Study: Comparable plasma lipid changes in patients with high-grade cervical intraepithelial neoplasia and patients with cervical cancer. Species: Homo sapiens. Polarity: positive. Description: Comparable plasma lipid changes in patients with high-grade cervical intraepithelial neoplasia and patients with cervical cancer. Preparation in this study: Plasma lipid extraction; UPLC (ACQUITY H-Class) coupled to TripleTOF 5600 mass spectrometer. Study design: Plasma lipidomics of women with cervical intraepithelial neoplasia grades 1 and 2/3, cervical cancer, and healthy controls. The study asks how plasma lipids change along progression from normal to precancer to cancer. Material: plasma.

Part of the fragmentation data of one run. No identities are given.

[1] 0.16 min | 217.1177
Mass	I(rel)
158.0106	1.00
158.0160	0.53
217.1138	0.26
98.9775	0.21
98.9719	0.16
98.9818	0.16
111.1163	0.16
158.0035	0.16

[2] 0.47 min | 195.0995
Mass	I(rel)
89.0649	1.00
89.0609	0.76
133.0823	0.76
163.0389	0.49
57.0784	0.24
82.0663	0.24

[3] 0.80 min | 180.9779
Mass	I(rel)
180.9812	1.00
180.9774	0.87
140.0009	0.47
140.0059	0.41
139.9976	0.25
98.9719	0.22
98.9761	0.22

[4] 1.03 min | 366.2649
Mass	I(rel)
366.2623	1.00
366.2677	0.78
88.1126	0.67
88.1153	0.61
88.1100	0.33
279.0918	0.11
349.2932	0.11
60.0877	0.05

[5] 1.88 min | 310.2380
Mass	I(rel)
310.2340	1.00
181.0855	0.55
237.1477	0.55
181.0817	0.50
181.0779	0.20
181.0912	0.20
237.1607	0.15
101.0629	0.10
149.0564	0.10
293.1624	0.10
293.1818	0.10
293.1987	0.10

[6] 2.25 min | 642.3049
Mass	I(rel)
642.3141	1.00
642.2963	0.81
582.2822	0.06
126.0916	0.03

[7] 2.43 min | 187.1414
Mass	I(rel)
145.0970	1.00
127.9528	0.61
60.0845	0.39
83.0845	0.39
88.0173	0.39
88.0226	0.39
88.0279	0.39
145.0902	0.39
169.9646	0.39
84.0779	0.20
88.0107	0.20
102.0913	0.20
104.9925	0.20
105.0447	0.20
105.0693	0.20
109.1030	0.20
127.0817	0.20

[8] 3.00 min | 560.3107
Mass	I(rel)
560.3093	1.00
560.3159	0.81
104.1070	0.07
501.2454	0.07
528.3897	0.07
543.3890	0.07

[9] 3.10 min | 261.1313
Mass	I(rel)
59.0737	1.00
107.0674	1.00
149.0571	1.00
156.8976	1.00
159.0125	1.00
161.0482	1.00
173.1368	1.00
175.1000	1.00
177.0836	1.00
183.1417	1.00
188.1662	1.00
200.9688	1.00
201.0609	1.00

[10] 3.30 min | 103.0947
Mass	I(rel)
103.0928	1.00
60.0470	0.26
61.0497	0.13
61.0861	0.13
60.0799	0.10
58.9789	0.06
60.0875	0.06
61.0453	0.06
61.0673	0.06
61.0938	0.06

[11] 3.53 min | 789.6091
Mass	I(rel)
789.6118	1.00
789.5999	0.98
464.4147	0.04
650.4207	0.04
665.8688	0.04
683.1406	0.04
727.8154	0.04
730.1500	0.04
733.0544	0.04
746.0992	0.04
748.4939	0.04
755.0602	0.04
758.4339	0.04
758.9787	0.04
759.1733	0.04
787.1601	0.04

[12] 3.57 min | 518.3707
Mass	I(rel)
518.3656	1.00
518.3720	0.83
159.0654	0.61
441.3193	0.45
441.3282	0.39
159.0583	0.28
159.0618	0.28
441.3371	0.28
381.2994	0.22
501.3395	0.22
501.3553	0.17
501.3870	0.11

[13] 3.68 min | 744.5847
Mass	I(rel)
744.5869	1.00
744.5792	0.67
237.1806	0.03

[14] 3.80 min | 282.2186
Mass	I(rel)
282.2161	1.00
135.1208	0.49
240.1710	0.49
247.2333	0.49
265.1252	0.49
265.1988	0.49
55.0576	0.24
265.2517	0.24
267.2113	0.24

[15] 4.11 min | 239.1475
Mass	I(rel)
239.1474	1.00
89.0634	0.16
133.0838	0.16
80.9501	0.08
89.0568	0.08
197.0934	0.08

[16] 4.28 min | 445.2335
Mass	I(rel)
445.2391	1.00
445.2332	0.80
59.0614	0.24
429.0778	0.20
341.0140	0.08

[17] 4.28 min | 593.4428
Mass	I(rel)
593.4449	1.00
593.4346	0.52
585.4285	0.15
584.9124	0.11
59.0603	0.04

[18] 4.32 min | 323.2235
Mass	I(rel)
323.2243	1.00
323.2193	0.71
281.1592	0.08
59.0627	0.04
59.0714	0.04
217.9997	0.04
222.1245	0.04
238.9404	0.04
240.1344	0.04

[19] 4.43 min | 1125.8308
Mass	I(rel)
1125.8140	1.00
1125.8281	0.87
205.1881	0.02
342.3460	0.02

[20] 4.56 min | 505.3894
Mass	I(rel)
505.3912	1.00
496.8862	0.29
496.8799	0.25
496.8641	0.17
497.3776	0.13
362.2318	0.08
445.1332	0.08
59.0768	0.04

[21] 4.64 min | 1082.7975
Mass	I(rel)
1082.7955	1.00
1082.7863	0.64
297.6920	0.04
429.2513	0.04
896.6902	0.04
977.0449	0.04
981.0724	0.04
981.4752	0.04
988.2503	0.04
989.9255	0.04
990.4680	0.04
991.4286	0.04
999.9753	0.04
1005.0618	0.04
1006.7512	0.04
1016.7505	0.04

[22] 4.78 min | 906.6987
Mass	I(rel)
906.6851	1.00
906.7106	0.87
906.6979	0.55
268.8002	0.04
398.2549	0.04
805.3479	0.04
818.9250	0.04

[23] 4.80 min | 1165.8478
Mass	I(rel)
1165.8494	1.00
1165.8590	0.95
1165.8348	0.74
279.1533	0.06

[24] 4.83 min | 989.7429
Mass	I(rel)
989.7338	1.00
989.7560	0.46
745.8100	0.04
763.8445	0.04
773.7009	0.04
798.9017	0.04
861.6850	0.04
867.2599	0.04
886.2405	0.04
886.8084	0.04
909.9003	0.04
920.7364	0.04
927.7120	0.04
927.8152	0.04
929.5591	0.04

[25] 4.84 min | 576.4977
Mass	I(rel)
576.4975	1.00
279.2339	0.36
559.4631	0.27
559.4697	0.27
279.2245	0.23
559.4530	0.18

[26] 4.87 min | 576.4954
Mass	I(rel)
576.4979	1.00
576.4911	0.73
279.2271	0.43
279.2318	0.36
559.4802	0.36
559.4634	0.23
559.4702	0.23
559.4568	0.20
279.2200	0.10

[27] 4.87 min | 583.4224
Mass	I(rel)
583.4188	1.00
59.0616	0.05
59.0681	0.05
59.0823	0.05
117.1155	0.05
197.1296	0.05
293.1780	0.05
331.1700	0.05
396.9489	0.05
420.8136	0.05
461.0089	0.05
477.3416	0.05
479.3193	0.05
523.2158	0.05
538.9748	0.05
539.2077	0.05
539.8279	0.05

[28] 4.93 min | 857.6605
Mass	I(rel)
857.6550	1.00
857.6716	0.50
857.6633	0.45
426.8311	0.04
671.8842	0.04
695.3598	0.04
713.5396	0.04
752.0009	0.04
763.9467	0.04
772.8450	0.04
795.6988	0.04
795.8184	0.04
797.1183	0.04
797.4773	0.04
798.3633	0.04
813.6823	0.04
813.7346	0.04
814.1014	0.04

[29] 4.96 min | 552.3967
Mass	I(rel)
552.3997	1.00
184.0697	0.10
535.4630	0.10
543.8819	0.10
88.1126	0.05

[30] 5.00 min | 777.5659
Mass	I(rel)
777.5722	1.00
777.5604	0.66
318.0775	0.05
715.9068	0.05
716.1374	0.05
716.3983	0.05
717.8096	0.05
719.7718	0.05
733.2606	0.05

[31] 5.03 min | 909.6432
Mass	I(rel)
909.6412	1.00
697.0076	0.04
805.9785	0.04
826.5003	0.04
826.6912	0.04
835.4443	0.04
847.8889	0.04
849.7495	0.04
856.4927	0.04
865.8257	0.04
866.0669	0.04

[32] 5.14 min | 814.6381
Mass	I(rel)
814.6326	1.00
814.6447	0.89
59.0658	0.05

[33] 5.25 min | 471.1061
Mass	I(rel)
471.1119	1.00
471.1027	0.79
172.1131	0.08
426.9435	0.08
427.0311	0.08
116.0761	0.04

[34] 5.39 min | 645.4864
Mass	I(rel)
645.4939	1.00
645.4795	0.90
627.7729	0.09

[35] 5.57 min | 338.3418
Mass	I(rel)
338.3450	1.00
59.0647	0.22
59.0723	0.17
59.0603	0.11
280.1996	0.11
321.3235	0.11

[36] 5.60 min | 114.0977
Mass	I(rel)
114.0952	1.00
69.0712	0.05
79.0507	0.05
97.0624	0.05
55.0220	0.03
57.9343	0.03
72.0500	0.03
77.0597	0.03
79.0582	0.03
85.9457	0.03

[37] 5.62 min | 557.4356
Mass	I(rel)
557.4382	1.00
557.4315	1.00
59.0646	0.09
548.8947	0.09
549.3847	0.09
549.4145	0.09

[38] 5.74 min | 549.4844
Mass	I(rel)
549.4875	1.00
549.4775	0.84
540.8937	0.18
541.3965	0.18

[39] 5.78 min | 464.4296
Mass	I(rel)
447.4062	1.00
464.4325	0.74
464.4264	0.65
447.4152	0.52
447.3972	0.35
447.3912	0.30
447.1104	0.26
447.1163	0.26
431.0849	0.17
447.4241	0.17
74.0984	0.13

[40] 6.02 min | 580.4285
Mass	I(rel)
580.4316	1.00
580.4248	0.67
563.4963	0.08
571.9225	0.08
104.1096	0.04

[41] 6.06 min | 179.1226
Mass	I(rel)
179.1215	1.00
120.9815	0.46
120.0509	0.15
148.9895	0.15
161.0622	0.15
59.0648	0.08
59.0713	0.08

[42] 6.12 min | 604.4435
Mass	I(rel)
604.4513	1.00
604.4409	0.58
88.1139	0.16
88.1099	0.10
307.2674	0.05
395.2687	0.05
486.7984	0.05
498.8773	0.05
519.8100	0.05
542.7419	0.05
544.2834	0.05
544.8472	0.05
545.1012	0.05

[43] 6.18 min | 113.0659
Mass	I(rel)
113.0637	1.00
113.0697	0.58
69.0337	0.44
58.0634	0.14
58.0688	0.14
60.0580	0.14
67.0559	0.14
68.0488	0.14
69.0489	0.14
69.0548	0.14
70.0611	0.14
70.0718	0.14
84.9934	0.14

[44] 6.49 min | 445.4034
Mass	I(rel)
428.3766	1.00
428.3825	0.90
428.3883	0.80
445.4071	0.80
59.0646	0.60
428.3942	0.60
428.4030	0.60
185.1179	0.30
298.2457	0.30
429.0758	0.30

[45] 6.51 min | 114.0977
Mass	I(rel)
79.0546	1.00
55.0274	0.50
56.0476	0.50
57.9377	0.50
67.0630	0.50
68.0559	0.50
69.0691	0.50
70.0672	0.50
72.0526	0.50
72.0790	0.50
72.0898	0.50
86.0677	0.50
86.1005	0.50
96.0795	0.50

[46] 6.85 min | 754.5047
Mass	I(rel)
754.4946	1.00
754.5101	1.00
710.8853	0.16
204.0165	0.08
671.6977	0.08
674.9974	0.08
692.7025	0.08
692.8958	0.08
692.9404	0.08
693.7701	0.08
701.3528	0.08

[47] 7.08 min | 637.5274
Mass	I(rel)
637.5200	1.00
628.9550	0.11

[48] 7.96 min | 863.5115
Mass	I(rel)
863.5061	1.00
863.5186	0.61
805.5521	0.12
778.5536	0.06
819.5435	0.06

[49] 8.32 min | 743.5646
Mass	I(rel)
743.5620	1.00
743.5735	0.67
571.5375	0.61
743.5543	0.61
571.5476	0.45
571.5543	0.45
571.5746	0.22
571.5239	0.17
347.3368	0.11
570.5448	0.11
713.1841	0.11

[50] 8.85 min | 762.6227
Mass	I(rel)
704.5689	1.00
704.5764	0.50
704.5952	0.50
762.6295	0.46
704.5614	0.42
704.5839	0.42
762.6218	0.27
704.6064	0.23
703.5567	0.07

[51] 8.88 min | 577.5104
Mass	I(rel)
577.5020	1.00
577.5088	0.71
265.2502	0.07
355.0716	0.04
405.3361	0.04
501.1058	0.04
560.2520	0.04
575.7310	0.04
